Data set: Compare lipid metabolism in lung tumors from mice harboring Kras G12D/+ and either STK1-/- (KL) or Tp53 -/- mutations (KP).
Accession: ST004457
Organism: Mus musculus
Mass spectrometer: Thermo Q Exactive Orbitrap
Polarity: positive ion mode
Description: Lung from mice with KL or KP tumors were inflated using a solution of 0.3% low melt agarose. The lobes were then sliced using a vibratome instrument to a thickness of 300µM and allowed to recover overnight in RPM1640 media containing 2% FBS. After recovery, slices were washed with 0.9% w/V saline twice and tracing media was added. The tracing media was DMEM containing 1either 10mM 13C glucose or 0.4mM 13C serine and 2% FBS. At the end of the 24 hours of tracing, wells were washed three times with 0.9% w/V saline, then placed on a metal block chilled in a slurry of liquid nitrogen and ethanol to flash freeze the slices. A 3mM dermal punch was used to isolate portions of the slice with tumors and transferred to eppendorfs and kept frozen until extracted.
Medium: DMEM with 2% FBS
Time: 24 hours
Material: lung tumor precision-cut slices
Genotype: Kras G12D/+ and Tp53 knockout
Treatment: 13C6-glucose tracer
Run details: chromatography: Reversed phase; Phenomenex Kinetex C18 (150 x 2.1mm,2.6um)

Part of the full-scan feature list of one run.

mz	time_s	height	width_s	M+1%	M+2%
953.798	953	9.4e5	12	-	-
825.657	953	9.1e5	7	-	-
939.776	955	7.4e5	8	-	-
824.655	955	1.5e6	7	-	-
964.806	955	1.2e6	19	-	-
1708.462	955	1.1e6	15	-	-
933.788	957	1.6e6	17	-	-
952.794	957	1.5e6	21	-	-
935.789	957	7.6e5	24	-	-
894.754	958	5.6e6	12	-	-
943.715	958	3.0e6	30	-	-
750.712	958	7.2e5	10	-	-
930.838	958	8.5e6	22	-	-
927.820	958	6.2e6	34	-	-
824.761	958	1.1e6	8	-	-
934.788	959	1.2e6	17	-	-
805.747	960	8.6e5	14	-	-
681.637	960	8.0e5	12	-	-
1709.466	961	1.3e6	17	53	-
1703.507	961	9.3e5	19	117	76
931.770	961	8.7e5	16	-	-
976.832	962	2.8e6	21	-	-
804.743	962	1.3e6	19	-	-
720.650	962	9.9e5	7	46	-
887.789	963	4.9e6	20	-	-
977.836	964	2.0e6	20	-	-
680.634	964	1.3e6	14	-	-
892.776	964	8.9e5	20	-	-
1495.038	964	3.2e6	9	-	-
1479.014	965	2.2e6	9	54	-
837.731	965	1.5e6	9	58	-
509.493	965	1.2e6	16	-	-
873.694	965	8.2e5	12	59	-
859.713	966	1.6e6	15	57	-
888.792	966	1.6e6	20	-	-
666.675	966	4.2e6	7	47	21
1496.041	966	2.4e6	10	56	-
1499.993	966	1.5e6	7	110	52
892.798	966	1.3e6	18	-	-
880.786	966	7.4e5	9	-	-
886.785	967	7.7e6	23	-	-
1478.011	967	2.4e6	9	-	-
1687.471	967	1.4e6	14	-	-
861.772	967	1.0e6	18	-	-
873.755	967	2.9e6	7	-	-
627.534	967	2.6e6	8	47	11
890.834	967	1.4e6	16	-	-
857.768	967	8.9e5	17	-	-
746.599	967	8.2e5	6	-	-
886.821	968	3.1e6	25	-	-
876.704	968	1.5e6	14	40	-
863.788	968	1.2e6	10	-	-
872.752	969	8.2e6	9	-	-
727.566	969	5.5e6	6	43	14
744.592	969	4.7e6	7	71	-
856.765	969	4.2e6	14	-	-
552.507	969	3.1e6	18	22	-
889.832	969	2.5e6	22	-	-
856.734	969	2.4e6	17	35	-
920.828	969	1.2e6	19	-	-
888.828	969	1.1e6	22	-	-
994.330	969	8.6e5	6	-	-
889.797	969	8.5e5	16	-	-
891.838	969	8.4e5	16	48	-
878.780	969	6.4e6	19	58	-
890.792	969	3.6e6	18	62	-
699.596	969	1.9e6	7	48	-
564.543	969	9.2e5	14	-	-
1679.507	970	6.0e6	12	131	82
1684.462	970	4.1e6	15	130	83
830.724	970	8.0e5	7	47	-
883.748	971	1.1e6	12	-	-
860.769	971	2.0e6	16	-	-
887.824	972	2.1e6	24	-	-
831.745	972	7.3e5	5	64	-
1682.516	972	1.9e6	13	46	-
862.785	972	1.4e6	13	-	-
884.752	972	8.7e5	7	-	-
1533.401	973	9.0e5	7	-	-
839.745	973	7.3e5	12	-	-
642.654	973	7.7e5	7	60	-
664.678	974	2.7e6	8	42	-
700.658	974	2.6e6	7	44	-
1045.796	974	1.1e6	6	-	-
1509.413	974	8.5e5	4	79	-
1531.395	975	1.4e6	7	104	-
696.736	975	7.4e5	7	58	82
682.689	975	2.8e6	8	58	82
666.686	975	1.8e6	6	-	-
668.692	975	1.1e6	6	-	-
686.702	975	9.7e5	8	50	62
676.719	975	8.5e5	3	-	-
1043.788	975	7.6e5	9	-	-
692.723	977	7.4e5	6	46	79
518.369	978	8.0e5	62	-	-
640.679	978	7.4e5	8	59	85
1735.481	978	7.4e5	17	-	-
836.807	978	4.6e6	34	-	-
926.720	978	2.0e6	12	-	-
998.729	978	1.7e6	11	-	-
1446.025	978	1.4e6	12	-	-
839.817	978	1.4e6	34	58	-
860.806	978	1.1e6	5	-	-
838.814	978	9.7e5	25	-	-
1427.996	979	1.3e6	16	76	-
705.695	979	8.5e5	6	-	-
636.665	979	7.8e6	6	48	25
1000.735	979	3.1e6	10	58	-
933.731	979	1.5e6	13	61	-
570.524	979	1.4e6	6	38	-
810.755	979	9.8e5	12	64	-
934.822	979	8.5e5	7	-	-
960.829	979	7.6e5	23	-	-
997.726	980	2.0e6	9	-	-
923.710	980	1.6e6	25	60	29
1445.022	980	1.4e6	11	-	-
1042.786	980	8.7e5	15	-	-
999.732	980	7.5e5	9	-	-
686.681	980	1.2e6	5	46	-
923.770	981	3.6e6	15	-	-
937.805	981	1.5e6	19	-	-
537.524	981	1.5e6	30	-	-
704.691	981	1.4e6	8	-	-
1016.709	981	7.6e5	10	-	-
837.810	981	3.0e6	32	-	-
958.823	981	2.6e6	19	-	-
813.685	981	2.0e6	2	53	-
563.539	981	1.7e6	36	-	-
934.880	981	1.6e6	23	64	-
860.806	981	9.0e5	7	-	-
671.503	981	9.0e5	18	-	-
630.618	981	8.6e5	20	-	-
950.720	982	2.2e6	13	-	-
936.801	983	1.9e6	23	-	-
684.613	983	1.2e6	13	-	-
687.624	983	9.6e5	10	49	43
948.714	983	9.0e5	8	-	-
712.602	984	1.1e6	15	-	-
1006.870	984	8.4e5	20	-	-
877.735	984	7.8e5	10	-	-
910.786	984	4.0e6	20	-	-
874.727	984	2.0e6	12	58	-
951.723	984	1.5e6	11	29	-
853.767	984	9.7e5	8	-	-
927.721	985	8.4e5	14	-	-
911.789	986	2.4e6	19	-	-
852.703	986	1.1e6	16	-	-
857.783	986	1.1e6	10	-	-
841.764	986	7.9e5	17	-	-
906.838	986	5.7e6	25	-	-
959.826	986	1.7e6	19	-	-
941.810	986	1.5e6	24	62	-
947.710	986	1.1e6	13	-	-
589.516	986	1.0e6	8	51	-
911.856	986	1.0e6	24	-	-
863.748	986	8.0e5	43	-	-
809.733	987	1.3e6	13	49	23
881.757	988	1.0e6	7	57	-
806.723	988	1.0e6	11	-	-
625.519	988	9.1e5	21	-	-
909.848	989	6.0e6	24	36	-
999.820	989	3.7e6	43	-	-
913.832	989	3.6e6	25	62	-
793.791	989	9.9e5	10	57	-
919.715	989	5.7e6	25	-	-
601.519	989	5.1e6	10	41	-
1471.038	989	3.6e6	11	98	-
1455.014	989	3.2e6	10	45	21
915.776	989	1.5e6	26	-	-
773.724	989	1.4e6	12	-	-
770.714	989	1.3e6	11	-	-
771.717	990	7.4e6	12	-	-
858.791	990	6.2e6	24	-	-
783.757	990	1.7e6	12	50	81
777.737	990	1.1e6	11	-	-
791.785	990	9.7e5	8	-	-
787.771	990	8.7e5	8	-	-
1475.993	990	1.7e6	12	89	54
779.744	990	1.5e6	12	76	-
1454.011	991	3.3e6	10	-	-
1473.045	991	1.6e6	10	43	-
881.759	991	1.2e6	9	77	-
772.721	991	3.7e6	13	-	-
915.839	991	9.5e5	24	-	-
916.779	991	9.2e5	17	-	-
789.778	991	8.7e5	10	71	-
781.751	992	1.9e6	12	64	-
913.763	992	9.7e5	19	-	-
778.741	992	9.4e5	13	-	-
768.707	992	4.7e6	12	51	-
920.718	992	4.0e6	23	-	-
775.731	992	1.0e6	11	66	-
795.798	992	8.8e5	12	-	-
786.768	992	7.4e5	9	-	-
859.794	993	3.8e6	24	34	-
1785.498	993	9.4e5	16	77	-
774.728	993	8.0e5	11	-	-
1128.316	993	3.9e6	7	113	103
909.810	995	6.3e6	24	-	-
998.817	995	4.9e6	42	-	-
